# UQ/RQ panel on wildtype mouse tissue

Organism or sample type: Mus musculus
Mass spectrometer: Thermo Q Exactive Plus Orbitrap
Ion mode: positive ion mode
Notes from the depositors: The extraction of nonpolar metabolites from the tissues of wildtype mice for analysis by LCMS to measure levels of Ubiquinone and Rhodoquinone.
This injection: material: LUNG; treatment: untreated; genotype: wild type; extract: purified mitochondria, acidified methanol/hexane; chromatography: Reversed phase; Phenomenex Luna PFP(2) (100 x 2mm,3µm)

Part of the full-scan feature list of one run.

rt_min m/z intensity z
7.77 793.592 2.0e4 -
7.77 949.755 1.5e4 -
7.78 601.469 1.9e4 -
7.78 656.525 1.7e4 -
7.78 733.548 1.7e4 -
7.78 832.636 1.5e4 -
7.78 819.594 1.4e4 -
7.79 730.563 2.5e4 -
7.79 917.694 2.0e4 -
7.80 922.733 3.0e4 -
7.82 638.615 2.5e4 1
7.82 717.556 1.6e4 -
7.82 656.533 1.6e4 -
7.82 731.496 1.4e4 -
7.83 966.725 1.6e4 -
7.83 853.732 1.4e4 1
7.84 867.693 2.5e4 -
7.86 682.490 1.8e4 -
7.86 744.581 1.6e4 1
7.86 697.663 1.6e4 -
7.86 884.686 1.6e4 -
7.87 879.765 1.6e4 -
7.88 875.795 1.7e4 -
7.88 848.778 1.5e4 -
7.89 920.706 2.5e4 -
7.89 940.734 2.0e4 -
7.89 900.809 1.7e4 -
7.89 791.547 1.7e4 -
7.90 935.705 1.8e4 -
7.90 836.589 1.7e4 -
7.90 791.557 1.6e4 -
7.91 638.606 2.7e4 -
7.91 710.501 1.7e4 -
7.92 879.591 2.0e4 -
7.92 717.558 1.5e4 -
7.96 937.742 4.3e4 -
7.96 922.760 3.7e4 -
7.96 903.848 1.7e4 -
7.97 917.863 2.3e4 -
7.97 762.566 1.9e4 -
